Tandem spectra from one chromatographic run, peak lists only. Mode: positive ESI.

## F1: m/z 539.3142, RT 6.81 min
strong (>30%): 104.1084 483.2490
medium (5-30%): 146.9829 184.0739 337.2061 337.2745 473.1975 484.2527 502.3314 539.3126
weak (<5%): 86.0983 240.1011 338.2783 439.2221 474.2014 502.2648 503.3345 509.7787 510.2758

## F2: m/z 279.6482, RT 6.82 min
strong (>30%): 104.1082 125.0002 136.9313 184.0746
medium (5-30%): 86.0971 112.9923 118.9215 131.0019 139.0296 149.0121 154.9432 162.9484 166.0625 172.9537 180.9582 190.9620 192.9572 198.9687 210.9687 216.9784 228.9780
weak (<5%): 98.9857 105.1118 121.0232 130.0300 158.0417 181.0253 185.0775

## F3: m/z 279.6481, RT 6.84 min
strong (>30%): 104.1082 125.0009 184.0738
medium (5-30%): 86.0994 112.9919 118.9209 131.0024 136.9324 139.0329 149.0137 154.9426 162.9450 163.0170 172.9528 180.9600 190.9627 192.9553 198.9674 216.9797 228.9767 241.1047

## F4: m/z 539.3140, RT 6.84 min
strong (>30%): 104.1086 483.2481
medium (5-30%): 146.9817 184.0738 337.2048 337.2763 473.2011 484.2506 502.3334 537.3026 539.3088
weak (<5%): 86.0976 105.1120 198.9715 212.0531 240.0986 338.2676 371.1735 439.2212 455.1870 474.1998 502.2577 503.3338 509.7747

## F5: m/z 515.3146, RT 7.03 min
strong (>30%): 104.1081 459.2492
medium (5-30%): 146.9820 313.2750 460.2549 478.3322 515.3122
weak (<5%): 86.0985 105.1108 184.0734 198.9674 240.1009 314.2802 359.1831 449.2042 478.2606 479.3337 485.7790 486.2780

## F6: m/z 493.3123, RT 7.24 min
strong (>30%): 184.0719 493.3154
medium (5-30%): 104.1073 125.0009 155.0100
weak (<5%): 155.0697

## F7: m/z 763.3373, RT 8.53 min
strong (>30%): 184.0738
medium (5-30%): 171.0280 185.0763 189.0409 203.0544 213.0406 239.2386 257.0307 267.0151 285.0251 313.2746 355.2881 381.2628 399.2760 409.2594 410.2645 441.2856 487.2923 488.2946 529.3002 530.3033 760.5799 761.5817
weak (<5%): 245.0654 314.2785 427.2661 442.2832 469.2862

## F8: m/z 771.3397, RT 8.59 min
strong (>30%): 184.0745 477.2822 537.3043 579.3159 771.3414
medium (5-30%): 151.0006 169.0121 215.0124 257.0267 267.2680 306.2784 340.2859 341.3036 347.2917 348.2952 383.3185 437.2920 438.2892 459.2727 460.2739 463.2982 478.2833 519.2921 520.2921 538.3085 580.3273

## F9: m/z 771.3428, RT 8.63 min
strong (>30%): 151.0000 184.0737 437.2917 459.2702 463.3036 477.2849 519.2936 537.3034 579.3156 771.3412
medium (5-30%): 152.0056 185.0766 238.1809 257.0274 267.2668 306.2767 338.2739 341.3073 342.3132 347.2906 383.3156 409.2917 460.2768 464.3097 478.2837 520.2982 538.3064 580.3176

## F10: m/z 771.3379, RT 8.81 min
strong (>30%): 184.0740 771.3394
medium (5-30%): 150.9985 257.0257 347.2924 433.2913 437.2934 459.2729 460.2750 463.3053 477.2831 519.2949 537.3060 538.3099 579.3177 683.3233
weak (<5%): 152.0031 169.0108 185.0780 215.0173 341.3046 383.3219 411.3122 438.2939 478.2979 597.3375 684.3254 729.3282

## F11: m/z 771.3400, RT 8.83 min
strong (>30%): 184.0730 771.3406
medium (5-30%): 151.0001 341.3049 459.2773 463.3020 477.2838 537.3008
weak (<5%): 257.0254 347.2987 437.2982 538.3085 579.3088

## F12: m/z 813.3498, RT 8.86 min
strong (>30%): 151.0008 184.0738 257.0262 437.2920 459.2723 477.2830 519.2933 579.3121 580.3160 813.3503
medium (5-30%): 185.0766 267.2707 341.3061 347.2915 383.3142 384.3184 409.2980 438.2997 460.2751 475.2995 478.2851 520.2948 547.0798 557.3350 581.3170 597.3272
weak (<5%): 258.0309 411.3084

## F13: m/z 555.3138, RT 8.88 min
strong (>30%): 341.3055 555.3147
medium (5-30%): 215.0161 342.3114
weak (<5%): 289.0507 451.3021 513.2982 552.6315

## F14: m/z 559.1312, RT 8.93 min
strong (>30%): 559.1307
medium (5-30%): 223.0629 225.0603 357.0674
weak (<5%): 286.0141 287.0072 299.0609 300.0563 301.0637 355.0676 356.0740 358.0699 359.0493 373.0873 556.3170

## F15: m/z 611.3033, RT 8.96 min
strong (>30%): 257.0260 355.2843 611.3024
medium (5-30%): 95.0872 215.0175 239.2362 258.0309 356.2879 377.2661
weak (<5%): 71.0866 85.1028 109.1019 240.2437 357.2856 373.0737 378.2750 449.2527 523.2916

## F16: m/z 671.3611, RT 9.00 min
strong (>30%): 671.3608
medium (5-30%): 289.0572 331.0641 341.3055 342.3117 555.3096
weak (<5%): 383.3097 556.3071 569.3282 611.3405

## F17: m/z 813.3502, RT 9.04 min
strong (>30%): 151.0005 813.3495
medium (5-30%): 184.0747 257.0269 341.3058 347.2920 437.2899 459.2726 460.2757 477.2818 478.2884 519.2926 520.3008 579.3115 580.3139 725.3351
weak (<5%): 342.3089 383.3171 384.3181 409.2910 438.2946 491.3013 547.0888 597.3239 726.3373 753.3304 771.3363 772.3552

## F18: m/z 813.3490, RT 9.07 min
strong (>30%): 184.0730 813.3510
medium (5-30%): 151.0004 257.0248 341.3112 437.2950 459.2751 477.2781 519.2956 579.3115 631.5626

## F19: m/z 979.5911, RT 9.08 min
strong (>30%): 979.5911
medium (5-30%): 308.2955 403.2802 619.3090 620.3114
weak (<5%): 104.9926 282.2785 404.2816 577.5161 683.3725

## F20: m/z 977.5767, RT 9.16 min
strong (>30%): 977.5795
weak (<5%): 575.4993 619.3138 683.3560 697.3344

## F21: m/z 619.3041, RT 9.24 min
strong (>30%): 477.9898 540.0059 558.0161
medium (5-30%): 289.9418 331.9532 351.9590 373.9655 393.9706 395.9659 413.9779 415.9725 455.9891 457.9834 475.9950 541.0087
weak (<5%): 147.0025 248.9819 269.9391 291.9402 329.9630 333.9502 349.9636 353.9523 411.9807 478.9957 559.0195 602.0281 619.3085

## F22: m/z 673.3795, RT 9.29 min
strong (>30%): 213.0404 341.3065
medium (5-30%): 117.0544 159.0654 171.0292 185.0414 214.0440 342.3090 343.3081 383.3181 409.2945 437.2913 575.5049 577.5164 613.3539 670.4547 670.9527 671.4823
weak (<5%): 267.2679 438.2935 578.5204

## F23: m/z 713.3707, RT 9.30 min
strong (>30%): 713.3715
medium (5-30%): 331.0681 341.3054 373.0738 555.3128 597.3285
weak (<5%): 117.0547 313.0576 342.3100 374.0750 383.3180 598.3281 611.3443 653.3428 654.3569

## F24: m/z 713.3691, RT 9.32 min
strong (>30%): 331.0641 713.3737
medium (5-30%): 332.0641 341.3086 373.0735 383.3175 555.3152 597.3246 653.3494
weak (<5%): 257.0272 509.3097 556.3176 598.3243

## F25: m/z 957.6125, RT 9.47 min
strong (>30%): 337.2745 353.2690 615.4980
medium (5-30%): 261.2197 279.2334 280.2336 282.2794 335.2595 338.2780 354.2742 616.5012 617.5033 777.5521 953.5728 954.5801 955.5928
weak (<5%): 97.0293 184.0744 229.1462 243.2088 263.2372 407.2827 479.3015 597.4924 633.5047 634.5210 741.5297 778.5453

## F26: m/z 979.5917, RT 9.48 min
strong (>30%): 979.5938
medium (5-30%): 308.2943 577.5232
weak (<5%): 282.2798 306.2817 337.2743 402.2380 683.3505 699.3550 808.5797

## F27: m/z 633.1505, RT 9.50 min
strong (>30%): 633.1500
medium (5-30%): 223.0656 301.0587 355.0685 357.0682 383.3144
weak (<5%): 73.0484 203.0513 213.0399 224.0669 225.0386 225.0645 227.0445 285.0070 286.0092 287.0046 299.0643 300.0734 337.2746 343.0098 356.0713 358.0664 360.0359 361.0242 371.1017 373.1050 374.1074 384.3195

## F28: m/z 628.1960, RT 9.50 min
strong (>30%): 223.0638 285.0096 299.0611 355.0699
medium (5-30%): 149.0465 224.0656 225.0430 266.9998 281.0508 286.0116 297.0848 300.0603 301.0606 341.0168 356.0709 357.0680 359.0286 371.1015 372.1036 373.0866 429.0877
weak (<5%): 167.0550 226.0433 268.9966 287.0040 342.0229 360.0274 445.1216

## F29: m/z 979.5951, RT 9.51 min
strong (>30%): 979.5942
medium (5-30%): 308.2940 577.5169 661.3229
weak (<5%): 282.2810 337.2701 578.5208

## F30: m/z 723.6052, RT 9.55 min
strong (>30%): 723.6013
weak (<5%): 603.5412 623.4903 625.5190 721.4900

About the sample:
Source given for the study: food metagenome
MS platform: maXis
Study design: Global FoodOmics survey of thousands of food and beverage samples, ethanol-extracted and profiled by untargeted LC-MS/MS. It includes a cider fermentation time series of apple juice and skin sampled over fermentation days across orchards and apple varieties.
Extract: ethanol-water
Method: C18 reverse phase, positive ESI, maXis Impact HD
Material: food
Data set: GFOP - Food - Plate1-26;28
